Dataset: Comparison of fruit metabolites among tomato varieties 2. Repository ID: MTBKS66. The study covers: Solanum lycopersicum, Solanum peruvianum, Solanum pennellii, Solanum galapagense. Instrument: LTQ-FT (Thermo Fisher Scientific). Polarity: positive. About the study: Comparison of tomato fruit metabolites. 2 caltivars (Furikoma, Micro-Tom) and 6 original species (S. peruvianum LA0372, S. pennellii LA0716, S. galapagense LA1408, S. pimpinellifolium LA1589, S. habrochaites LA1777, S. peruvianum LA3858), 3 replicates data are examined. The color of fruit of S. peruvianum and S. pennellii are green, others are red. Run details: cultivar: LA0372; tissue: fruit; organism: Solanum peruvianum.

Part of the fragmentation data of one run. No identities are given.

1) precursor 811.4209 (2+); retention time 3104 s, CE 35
ions = [(308.201, 33), (666.219, 145), (667.022, 49), (671.636, 38), (680.255, 495), (681.017, 134), (722.727, 117), (723.485, 65), (728.017, 48), (736.774, 1000), (737.510, 366), (788.523, 213), (793.290, 63), (794.028, 75), (802.238, 50), (995.424, 40), (1065.415, 32), (1066.441, 97), (1164.491, 87), (1165.470, 194), (1166.446, 48), (1222.549, 91)]

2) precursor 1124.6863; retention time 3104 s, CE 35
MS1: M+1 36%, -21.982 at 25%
ions = [(864.481, 23), (994.797, 25), (995.534, 76), (1038.638, 28), (1065.714, 254), (1066.587, 1000), (1067.619, 27), (1096.719, 30), (1105.746, 43), (1106.606, 219)]

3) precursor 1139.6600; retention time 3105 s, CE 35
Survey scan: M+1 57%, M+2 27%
ions = [(914.560, 20), (1010.552, 40), (1053.584, 30), (1081.579, 1000), (1082.656, 26), (1111.616, 26), (1121.576, 388)]

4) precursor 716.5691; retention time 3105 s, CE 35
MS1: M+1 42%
ions = [(283.239, 28), (308.798, 21), (426.467, 27), (437.260, 28), (459.307, 21), (503.158, 281), (524.533, 22), (536.267, 26), (575.406, 1000), (676.632, 20), (698.163, 86)]

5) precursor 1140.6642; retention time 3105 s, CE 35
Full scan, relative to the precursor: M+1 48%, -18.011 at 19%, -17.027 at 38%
ions = [(1011.520, 42), (1054.604, 27), (1081.569, 344), (1082.557, 1000), (1112.599, 21), (1121.652, 158), (1122.583, 404)]

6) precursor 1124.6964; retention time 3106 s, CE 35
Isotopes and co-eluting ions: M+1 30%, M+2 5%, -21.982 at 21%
ions = [(864.536, 21), (994.609, 23), (995.608, 92), (1038.618, 34), (1065.746, 421), (1066.640, 1000), (1067.565, 34), (1096.641, 48), (1105.693, 74), (1106.627, 248)]

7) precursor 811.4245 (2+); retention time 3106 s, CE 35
ions = [(666.276, 131), (667.034, 39), (680.253, 542), (681.032, 175), (722.831, 141), (723.493, 43), (728.159, 74), (736.771, 1000), (737.472, 334), (788.290, 170), (788.913, 85), (793.675, 109), (994.431, 31), (995.457, 34), (1065.404, 39), (1066.451, 65), (1164.467, 89), (1165.493, 195), (1166.517, 49), (1221.541, 33), (1222.510, 79), (1223.537, 31)]

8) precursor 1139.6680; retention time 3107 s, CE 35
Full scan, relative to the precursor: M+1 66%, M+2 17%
ions = [(1010.394, 40), (1053.628, 30), (1081.539, 1000), (1082.500, 30), (1111.574, 36), (1121.568, 355)]

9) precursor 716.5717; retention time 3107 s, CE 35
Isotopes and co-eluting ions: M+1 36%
ions = [(350.190, 22), (459.326, 25), (503.189, 254), (516.574, 24), (575.465, 1000), (667.050, 28), (698.391, 82)]

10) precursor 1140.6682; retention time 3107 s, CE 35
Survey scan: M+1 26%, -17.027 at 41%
ions = [(1011.535, 41), (1054.646, 31), (1081.709, 273), (1082.587, 1000), (1112.562, 29), (1121.693, 92), (1122.610, 399)]

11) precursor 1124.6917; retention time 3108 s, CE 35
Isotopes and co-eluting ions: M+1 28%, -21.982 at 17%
ions = [(864.598, 23), (994.609, 46), (995.644, 75), (1038.608, 42), (1065.667, 464), (1066.614, 1000), (1067.665, 29), (1096.629, 30), (1105.589, 99), (1106.616, 275)]

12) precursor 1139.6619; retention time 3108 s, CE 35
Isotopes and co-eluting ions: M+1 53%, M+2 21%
ions = [(1010.567, 41), (1053.678, 31), (1081.526, 1000), (1082.615, 39), (1111.520, 25), (1121.597, 406)]

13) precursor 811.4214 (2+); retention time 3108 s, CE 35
ions = [(666.208, 164), (666.951, 74), (680.262, 601), (681.021, 168), (722.772, 173), (723.398, 52), (727.640, 50), (728.555, 33), (736.569, 388), (737.207, 1000), (788.343, 247), (789.112, 111), (793.489, 125), (994.494, 36), (995.491, 39), (1065.462, 57), (1066.505, 76), (1067.575, 38), (1164.556, 113), (1165.565, 199), (1166.559, 51), (1222.500, 99)]

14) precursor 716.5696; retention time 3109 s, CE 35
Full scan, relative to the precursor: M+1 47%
ions = [(309.227, 26), (503.206, 231), (575.485, 1000), (698.488, 26)]

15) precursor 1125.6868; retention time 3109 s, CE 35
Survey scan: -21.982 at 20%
ions = [(864.601, 20), (995.665, 60), (996.697, 54), (1038.661, 25), (1039.623, 34), (1065.906, 95), (1066.662, 789), (1067.601, 1000), (1096.550, 31), (1097.619, 38), (1106.623, 183), (1107.615, 261)]

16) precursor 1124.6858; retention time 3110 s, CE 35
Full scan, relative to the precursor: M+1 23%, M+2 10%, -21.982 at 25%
ions = [(994.812, 31), (995.612, 78), (1038.632, 39), (1065.755, 438), (1066.637, 1000), (1067.568, 31), (1096.651, 48), (1105.807, 91), (1106.644, 272)]

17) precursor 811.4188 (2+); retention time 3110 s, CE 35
ions = [(666.165, 133), (666.949, 31), (680.230, 534), (681.020, 171), (722.818, 123), (723.521, 39), (728.091, 59), (736.763, 1000), (737.479, 281), (788.439, 228), (793.782, 100), (794.478, 33), (802.259, 32), (994.423, 32), (995.384, 39), (1065.430, 43), (1066.463, 74), (1164.526, 90), (1165.544, 192), (1166.530, 48), (1221.410, 40), (1222.518, 84)]

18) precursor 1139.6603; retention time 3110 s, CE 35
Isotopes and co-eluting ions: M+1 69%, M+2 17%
ions = [(1010.502, 43), (1053.548, 32), (1081.590, 1000), (1082.558, 27), (1111.500, 29), (1121.587, 406)]

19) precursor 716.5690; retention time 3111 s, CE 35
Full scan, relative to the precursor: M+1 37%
ions = [(417.387, 22), (489.769, 24), (503.407, 213), (554.451, 20), (575.466, 1000), (698.307, 45)]

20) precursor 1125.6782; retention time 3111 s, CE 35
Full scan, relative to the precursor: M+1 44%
ions = [(864.570, 23), (995.542, 51), (996.548, 82), (1038.656, 22), (1039.624, 56), (1065.921, 70), (1066.830, 683), (1067.662, 1000), (1068.604, 29), (1097.678, 48), (1106.592, 119), (1107.633, 309)]

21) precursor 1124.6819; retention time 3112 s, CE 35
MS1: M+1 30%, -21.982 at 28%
ions = [(864.562, 28), (995.691, 84), (1038.573, 49), (1062.544, 21), (1066.096, 427), (1066.716, 1000), (1067.679, 54), (1096.562, 51), (1106.545, 345)]

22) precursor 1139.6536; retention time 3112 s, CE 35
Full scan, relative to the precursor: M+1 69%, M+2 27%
ions = [(1010.474, 43), (1053.462, 32), (1081.543, 1000), (1082.676, 23), (1111.550, 25), (1121.611, 400)]

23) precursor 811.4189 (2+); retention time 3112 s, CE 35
ions = [(666.218, 135), (666.881, 53), (680.223, 451), (680.995, 142), (722.805, 113), (723.432, 45), (728.017, 76), (736.769, 1000), (737.406, 323), (738.035, 57), (788.357, 170), (789.041, 79), (793.431, 46), (794.077, 72), (802.486, 38), (995.394, 55), (1065.388, 37), (1066.452, 84), (1164.490, 77), (1165.451, 215), (1166.442, 66), (1222.554, 77)]

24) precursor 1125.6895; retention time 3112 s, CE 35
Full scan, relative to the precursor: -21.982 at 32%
ions = [(995.489, 40), (996.527, 74), (1038.854, 21), (1039.665, 38), (1065.678, 46), (1066.721, 519), (1067.645, 1000), (1068.731, 25), (1097.671, 43), (1106.672, 91), (1107.653, 291)]

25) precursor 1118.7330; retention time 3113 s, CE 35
ions = [(429.401, 312), (496.337, 348), (571.447, 150), (663.384, 208), (664.980, 890), (751.546, 533), (831.468, 336), (979.422, 1000), (1076.007, 588), (1085.916, 585)]

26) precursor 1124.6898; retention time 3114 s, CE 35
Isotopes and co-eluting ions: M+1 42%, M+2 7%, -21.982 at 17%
ions = [(994.555, 42), (995.570, 71), (1038.670, 34), (1065.644, 433), (1066.618, 1000), (1067.623, 26), (1096.646, 32), (1105.741, 114), (1106.648, 233)]

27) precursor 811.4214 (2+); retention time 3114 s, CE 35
ions = [(308.207, 41), (665.912, 54), (666.621, 94), (679.899, 133), (680.544, 563), (681.397, 34), (722.772, 131), (723.606, 46), (728.157, 64), (736.767, 1000), (737.430, 344), (788.540, 245), (793.287, 58), (794.077, 85), (995.434, 32), (1065.324, 50), (1066.392, 96), (1164.413, 49), (1165.540, 222), (1166.511, 71), (1221.617, 34), (1222.556, 93)]

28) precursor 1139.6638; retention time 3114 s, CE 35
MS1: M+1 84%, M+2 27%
ions = [(1010.510, 46), (1053.588, 31), (1081.513, 1000), (1082.570, 42), (1111.604, 26), (1121.589, 356)]

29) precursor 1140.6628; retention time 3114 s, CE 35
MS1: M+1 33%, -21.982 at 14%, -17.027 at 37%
ions = [(1011.639, 48), (1054.764, 26), (1081.701, 363), (1082.575, 1000), (1112.619, 21), (1121.579, 99), (1122.569, 389)]

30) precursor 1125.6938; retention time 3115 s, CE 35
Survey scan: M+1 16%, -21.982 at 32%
ions = [(995.601, 28), (996.632, 71), (1039.617, 42), (1066.791, 217), (1067.652, 1000), (1068.648, 27), (1097.631, 33), (1107.592, 302)]

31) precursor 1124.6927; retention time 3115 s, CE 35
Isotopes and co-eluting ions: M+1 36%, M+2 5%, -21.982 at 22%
ions = [(864.556, 25), (994.795, 29), (995.609, 66), (1038.690, 36), (1065.596, 174), (1066.620, 1000), (1067.492, 43), (1096.611, 37), (1105.851, 51), (1106.654, 227)]

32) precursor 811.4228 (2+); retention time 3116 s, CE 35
ions = [(666.263, 119), (667.017, 24), (680.234, 439), (681.009, 167), (723.031, 165), (728.062, 42), (736.465, 221), (737.071, 1000), (788.548, 196), (789.603, 27), (793.370, 54), (794.046, 53), (802.560, 23), (994.566, 35), (995.545, 39), (1065.512, 47), (1066.511, 68), (1164.629, 85), (1165.600, 141), (1166.459, 58), (1221.530, 31), (1222.526, 73)]

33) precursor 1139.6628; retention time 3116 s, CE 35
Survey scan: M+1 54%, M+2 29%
ions = [(1010.519, 41), (1053.560, 26), (1081.538, 1000), (1082.586, 27), (1111.530, 27), (1121.593, 373)]

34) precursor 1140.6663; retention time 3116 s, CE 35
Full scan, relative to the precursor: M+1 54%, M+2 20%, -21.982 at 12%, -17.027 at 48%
ions = [(1010.473, 24), (1011.523, 36), (1054.666, 29), (1081.584, 596), (1082.530, 1000), (1083.428, 28), (1112.640, 26), (1121.571, 225), (1122.540, 450)]

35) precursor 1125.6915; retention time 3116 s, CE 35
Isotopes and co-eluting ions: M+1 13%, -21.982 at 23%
ions = [(864.517, 24), (865.437, 20), (995.590, 61), (996.597, 65), (1038.463, 25), (1039.533, 41), (1066.556, 720), (1067.626, 1000), (1068.639, 23), (1097.561, 34), (1106.618, 158), (1107.584, 279)]

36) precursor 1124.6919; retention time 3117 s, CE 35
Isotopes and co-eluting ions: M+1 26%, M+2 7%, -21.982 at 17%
ions = [(864.434, 20), (994.811, 22), (995.619, 73), (1038.540, 38), (1065.706, 218), (1066.628, 1000), (1067.647, 35), (1096.637, 41), (1106.098, 95), (1106.725, 213)]

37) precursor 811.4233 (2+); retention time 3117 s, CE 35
ions = [(308.202, 27), (665.993, 54), (666.609, 133), (680.401, 614), (681.398, 43), (723.041, 167), (728.137, 57), (736.795, 1000), (737.493, 336), (788.515, 201), (793.277, 75), (794.099, 77), (995.352, 34), (1065.451, 47), (1066.476, 64), (1067.537, 24), (1164.491, 62), (1165.516, 240), (1166.502, 65), (1221.684, 26), (1222.566, 74), (1223.517, 32)]

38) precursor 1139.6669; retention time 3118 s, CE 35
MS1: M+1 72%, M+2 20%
ions = [(1010.616, 39), (1053.656, 32), (1081.583, 1000), (1082.542, 48), (1111.540, 27), (1121.554, 422), (1122.636, 26)]

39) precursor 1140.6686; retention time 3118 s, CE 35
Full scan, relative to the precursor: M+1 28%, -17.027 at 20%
ions = [(1010.528, 27), (1011.576, 44), (1054.591, 33), (1081.703, 660), (1082.606, 1000), (1083.593, 27), (1112.610, 32), (1121.559, 206), (1122.579, 461)]

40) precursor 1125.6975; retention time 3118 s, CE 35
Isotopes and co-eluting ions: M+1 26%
ions = [(864.541, 26), (995.567, 76), (996.583, 63), (1038.596, 36), (1039.610, 42), (1066.610, 1000), (1067.624, 920), (1068.554, 22), (1096.469, 33), (1097.584, 37), (1106.598, 236), (1107.595, 266)]

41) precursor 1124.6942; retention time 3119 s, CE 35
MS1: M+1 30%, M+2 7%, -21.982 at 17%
ions = [(899.502, 20), (994.681, 46), (995.600, 71), (1037.650, 21), (1038.630, 40), (1065.607, 622), (1066.598, 1000), (1067.605, 24), (1096.624, 32), (1105.588, 121), (1106.580, 265)]

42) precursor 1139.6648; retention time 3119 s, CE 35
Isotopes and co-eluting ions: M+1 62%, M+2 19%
ions = [(1010.479, 40), (1053.543, 31), (1081.508, 1000), (1082.530, 28), (1111.651, 30), (1121.608, 383)]

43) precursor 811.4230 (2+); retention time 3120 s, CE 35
ions = [(665.815, 23), (666.479, 119), (680.247, 392), (680.975, 111), (722.750, 83), (723.463, 36), (728.068, 67), (736.933, 1000), (788.522, 187), (793.584, 86), (802.074, 39), (994.568, 27), (995.478, 37), (1065.417, 37), (1066.468, 64), (1164.610, 87), (1165.558, 136), (1166.516, 43), (1221.576, 26), (1222.513, 71), (1223.505, 29)]

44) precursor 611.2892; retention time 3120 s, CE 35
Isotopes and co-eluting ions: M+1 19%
ions = [(195.099, 126), (196.072, 73), (236.245, 55), (237.271, 50), (365.133, 73), (366.230, 97), (367.271, 116), (368.245, 53), (369.180, 102), (370.143, 100), (397.252, 293), (398.269, 672), (399.267, 862), (436.161, 40), (437.238, 77), (438.230, 141), (448.171, 202), (449.220, 592), (450.230, 1000), (579.414, 425), (593.279, 53), (594.207, 54)]

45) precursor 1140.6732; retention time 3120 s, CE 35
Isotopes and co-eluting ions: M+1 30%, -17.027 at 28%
ions = [(1010.434, 22), (1011.542, 48), (1054.588, 42), (1081.710, 524), (1082.628, 1000), (1083.725, 25), (1112.721, 20), (1121.581, 140), (1122.557, 456)]

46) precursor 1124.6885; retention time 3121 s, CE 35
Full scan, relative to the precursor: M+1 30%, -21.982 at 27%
ions = [(994.794, 36), (995.685, 61), (1038.589, 37), (1065.659, 287), (1066.622, 1000), (1067.652, 35), (1096.632, 43), (1105.788, 72), (1106.633, 268)]

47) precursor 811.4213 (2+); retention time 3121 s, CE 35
ions = [(308.341, 25), (666.211, 103), (666.839, 45), (680.410, 633), (723.051, 190), (727.950, 61), (728.777, 22), (736.794, 1000), (737.444, 303), (788.489, 264), (793.685, 61), (802.175, 58), (994.678, 34), (995.611, 49), (1065.410, 50), (1066.495, 96), (1164.549, 116), (1165.549, 199), (1166.544, 74), (1221.349, 32), (1222.513, 81), (1223.751, 27)]

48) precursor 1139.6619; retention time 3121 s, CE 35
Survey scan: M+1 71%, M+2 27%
ions = [(1010.531, 37), (1053.510, 26), (1081.525, 1000), (1082.533, 28), (1111.537, 33), (1121.552, 399)]

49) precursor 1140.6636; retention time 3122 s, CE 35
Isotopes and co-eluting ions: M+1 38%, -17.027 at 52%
ions = [(1010.501, 28), (1011.573, 36), (1054.448, 32), (1081.609, 591), (1082.607, 1000), (1112.547, 30), (1121.723, 231), (1122.615, 372)]

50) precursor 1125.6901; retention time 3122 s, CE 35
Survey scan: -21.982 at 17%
ions = [(864.536, 29), (994.961, 20), (995.635, 70), (996.602, 63), (1038.672, 33), (1039.628, 34), (1065.957, 206), (1066.638, 1000), (1067.603, 894), (1096.660, 46), (1097.686, 36), (1106.636, 273), (1107.658, 242)]

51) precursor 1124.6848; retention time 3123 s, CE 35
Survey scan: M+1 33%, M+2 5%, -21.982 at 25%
ions = [(864.495, 22), (994.552, 34), (995.554, 74), (1038.637, 41), (1065.819, 323), (1066.620, 1000), (1067.584, 28), (1096.701, 43), (1105.864, 69), (1106.638, 273)]

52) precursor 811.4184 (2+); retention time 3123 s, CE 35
ions = [(666.233, 122), (680.190, 445), (681.013, 144), (722.906, 98), (723.511, 35), (727.761, 38), (728.667, 33), (736.808, 1000), (737.521, 235), (780.352, 31), (788.322, 138), (789.006, 95), (793.575, 121), (802.153, 30), (995.492, 39), (1065.425, 39), (1066.454, 64), (1164.478, 64), (1165.514, 178), (1166.484, 53), (1221.551, 47), (1222.597, 82)]

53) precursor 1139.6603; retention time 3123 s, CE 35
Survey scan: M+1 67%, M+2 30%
ions = [(1010.488, 44), (1053.620, 38), (1081.562, 1000), (1082.586, 37), (1111.567, 31), (1121.569, 381)]

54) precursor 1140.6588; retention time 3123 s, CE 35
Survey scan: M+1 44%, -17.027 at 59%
ions = [(1010.488, 38), (1011.620, 39), (1053.576, 30), (1054.588, 33), (1081.578, 1000), (1082.599, 993), (1083.569, 20), (1111.656, 27), (1112.564, 29), (1121.654, 387), (1122.621, 390)]

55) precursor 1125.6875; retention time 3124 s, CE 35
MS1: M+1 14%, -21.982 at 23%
ions = [(995.587, 54), (996.627, 74), (1038.645, 24), (1039.656, 44), (1065.702, 56), (1066.761, 527), (1067.639, 1000), (1068.646, 43), (1097.659, 33), (1106.641, 102), (1107.634, 319)]

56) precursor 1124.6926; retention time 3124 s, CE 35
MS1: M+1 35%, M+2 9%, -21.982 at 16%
ions = [(994.492, 36), (995.569, 79), (1038.615, 44), (1065.580, 345), (1066.581, 1000), (1067.688, 30), (1096.672, 36), (1105.583, 69), (1106.650, 278)]

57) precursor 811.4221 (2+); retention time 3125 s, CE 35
ions = [(308.232, 30), (666.018, 63), (666.643, 136), (680.229, 568), (680.956, 160), (722.936, 177), (728.175, 57), (736.767, 1000), (737.456, 365), (788.322, 174), (789.104, 71), (793.680, 120), (802.417, 33), (995.411, 40), (1065.462, 45), (1066.500, 73), (1164.515, 63), (1165.510, 222), (1166.554, 56), (1221.569, 63), (1222.558, 74), (1223.569, 32)]

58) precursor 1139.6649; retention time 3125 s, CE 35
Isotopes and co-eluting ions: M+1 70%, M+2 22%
ions = [(1010.511, 44), (1053.527, 30), (1081.540, 1000), (1082.575, 29), (1111.558, 23), (1121.591, 364)]

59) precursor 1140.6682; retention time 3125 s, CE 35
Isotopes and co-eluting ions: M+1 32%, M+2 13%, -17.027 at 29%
ions = [(1010.458, 27), (1011.518, 44), (1054.672, 27), (1081.512, 682), (1082.574, 1000), (1083.562, 21), (1112.667, 26), (1121.614, 234), (1122.604, 392)]

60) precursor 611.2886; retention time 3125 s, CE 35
ions = [(195.162, 119), (196.110, 104), (197.153, 39), (236.198, 63), (237.277, 47), (365.214, 55), (366.180, 87), (367.223, 126), (369.201, 88), (370.138, 83), (397.277, 335), (398.255, 621), (399.254, 813), (436.394, 47), (437.309, 80), (438.188, 151), (448.186, 174), (449.164, 736), (450.274, 1000), (578.336, 43), (579.283, 401), (594.203, 53)]

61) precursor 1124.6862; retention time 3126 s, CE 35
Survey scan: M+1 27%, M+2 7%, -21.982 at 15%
ions = [(864.505, 23), (994.554, 27), (995.556, 68), (1038.667, 35), (1065.797, 351), (1066.624, 1000), (1067.612, 34), (1096.540, 43), (1105.779, 62), (1106.648, 246)]

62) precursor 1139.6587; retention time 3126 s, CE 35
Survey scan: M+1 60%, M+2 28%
ions = [(1010.488, 38), (1053.633, 33), (1081.561, 1000), (1082.670, 37), (1111.637, 31), (1121.566, 386)]

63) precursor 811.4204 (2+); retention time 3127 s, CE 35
ions = [(666.001, 77), (666.644, 105), (680.249, 508), (680.981, 189), (722.852, 177), (723.626, 44), (727.965, 36), (736.785, 1000), (737.514, 339), (788.335, 150), (789.166, 78), (793.733, 135), (794.552, 32), (801.968, 33), (995.389, 44), (1065.570, 55), (1066.490, 79), (1164.631, 120), (1165.568, 196), (1166.545, 59), (1221.665, 38), (1222.505, 67)]
